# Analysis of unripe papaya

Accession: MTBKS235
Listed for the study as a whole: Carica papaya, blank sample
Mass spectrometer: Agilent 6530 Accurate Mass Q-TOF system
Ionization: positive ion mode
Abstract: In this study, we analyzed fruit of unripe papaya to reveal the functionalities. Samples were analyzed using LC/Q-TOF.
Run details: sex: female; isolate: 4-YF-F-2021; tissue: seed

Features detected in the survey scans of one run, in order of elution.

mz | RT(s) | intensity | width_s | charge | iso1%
122.963 | 136 | 2.0e3 | 11 | - | -
356.119 | 136 | 1.4e3 | 2 | - | -
232.045 | 136 | 3.5e3 | 4 | - | -
97.969 | 136 | 2.4e3 | 11 | - | -
198.099 | 136 | 1.9e3 | 1 | - | -
287.030 | 136 | 1.7e3 | 6 | - | -
140.955 | 136 | 1.2e3 | 2 | - | -
179.052 | 136 | 1.2e3 | 4 | - | -
310.126 | 136 | 1.2e3 | 2 | - | -
287.114 | 137 | 2.8e3 | 2 | - | -
314.108 | 137 | 2.0e3 | 9 | - | -
214.040 | 137 | 1.4e3 | 3 | - | -
278.125 | 137 | 1.6e3 | 2 | - | -
291.129 | 137 | 3.7e3 | 4 | - | -
217.124 | 137 | 3.7e3 | 4 | - | -
187.142 | 137 | 3.4e3 | 3 | - | -
180.088 | 137 | 2.1e3 | 1 | - | -
325.115 | 137 | 1.8e3 | 2 | - | -
231.056 | 137 | 1.5e3 | 1 | - | -
216.627 | 137 | 1.4e3 | 2 | - | -
254.112 | 137 | 1.3e3 | 5 | - | -
303.037 | 137 | 1.2e3 | 2 | - | -
146.045 | 138 | 2.4e3 | 3 | - | -
258.107 | 138 | 1.4e3 | 3 | - | -
429.030 | 138 | 1.3e3 | 5 | - | -
160.095 | 138 | 1.9e3 | 5 | - | -
185.088 | 138 | 1.5e3 | 2 | - | -
547.066 | 138 | 1.3e3 | 3 | - | -
230.109 | 138 | 1.2e3 | 3 | - | -
508.153 | 138 | 2.6e3 | 2 | - | -
664.170 | 138 | 1.3e3 | 3 | - | -
410.095 | 138 | 1.3e3 | 2 | - | -
335.028 | 138 | 1.2e3 | 3 | - | -
276.123 | 138 | 1.1e3 | 1 | - | -
203.014 | 138 | 3.1e3 | 1 | - | -
231.132 | 138 | 2.0e3 | 4 | - | -
265.108 | 138 | 1.7e3 | 3 | - | -
169.039 | 138 | 1.4e3 | 2 | - | -
199.022 | 138 | 1.4e3 | 1 | - | -
398.141 | 138 | 1.2e3 | 5 | - | -
201.130 | 138 | 1.2e3 | 1 | - | -
160.130 | 138 | 1.2e3 | 3 | - | -
207.148 | 139 | 2.7e3 | 3 | - | -
129.021 | 139 | 2.4e3 | 2 | - | -
144.100 | 139 | 2.4e3 | 3 | - | -
168.059 | 139 | 2.0e3 | 2 | - | -
198.100 | 139 | 2.0e3 | 2 | - | -
173.093 | 139 | 1.8e3 | 4 | - | -
55.055 | 139 | 1.7e3 | 5 | - | -
143.080 | 139 | 1.4e3 | 4 | - | -
369.016 | 139 | 1.4e3 | 2 | - | -
275.123 | 139 | 3.4e3 | 5 | - | -
205.032 | 139 | 2.9e3 | 2 | - | -
244.123 | 139 | 2.8e3 | 5 | - | -
162.076 | 139 | 2.1e3 | 10 | - | -
128.034 | 139 | 1.7e3 | 4 | - | -
278.118 | 139 | 1.4e3 | 3 | - | -
239.100 | 139 | 1.3e3 | 4 | - | -
306.142 | 139 | 1.2e3 | 3 | - | -
224.082 | 139 | 2.5e3 | 2 | - | -
333.029 | 139 | 2.0e3 | 3 | - | -
460.199 | 139 | 1.8e3 | 2 | - | -
113.022 | 139 | 1.6e3 | 3 | - | -
215.038 | 139 | 1.5e3 | 3 | - | -
207.038 | 139 | 1.2e3 | 2 | - | -
166.010 | 139 | 1.2e3 | 4 | - | -
381.183 | 139 | 3.7e3 | 4 | - | -
167.019 | 139 | 3.0e3 | 2 | - | -
95.012 | 139 | 2.7e3 | 4 | - | -
467.051 | 139 | 2.5e3 | 4 | 1 | 34
129.018 | 139 | 2.3e3 | 3 | - | -
301.042 | 139 | 2.0e3 | 5 | - | -
395.161 | 139 | 1.8e3 | 5 | - | -
383.165 | 139 | 1.7e3 | 4 | - | -
290.134 | 139 | 1.7e3 | 2 | - | -
241.078 | 139 | 1.6e3 | 4 | - | -
217.022 | 139 | 1.5e3 | 4 | - | -
233.106 | 140 | 3.3e3 | 3 | - | -
364.194 | 140 | 3.1e3 | 3 | - | -
175.016 | 140 | 2.6e3 | 4 | - | -
340.125 | 140 | 2.1e3 | 4 | - | -
337.061 | 140 | 2.0e3 | 10 | - | -
112.084 | 140 | 1.8e3 | 4 | - | -
198.098 | 140 | 2.0e3 | 2 | - | -
250.017 | 140 | 1.9e3 | 2 | - | -
380.161 | 140 | 1.9e3 | 4 | - | -
228.050 | 140 | 1.6e3 | 1 | - | -
128.071 | 140 | 1.2e3 | 6 | - | -
294.119 | 140 | 3.3e3 | 4 | - | -
310.141 | 140 | 2.6e3 | 4 | - | -
229.018 | 140 | 1.5e3 | 9 | - | -
168.013 | 140 | 1.4e3 | 3 | - | -
192.047 | 140 | 1.2e3 | 5 | - | -
356.155 | 141 | 3.4e3 | 5 | - | -
183.968 | 141 | 1.4e3 | 3 | - | -
134.066 | 141 | 1.2e3 | 3 | - | -
230.996 | 141 | 1.9e3 | 2 | - | -
294.016 | 141 | 1.6e3 | 2 | - | -
369.010 | 141 | 1.4e3 | 6 | - | -
172.096 | 141 | 2.4e3 | 13 | - | -
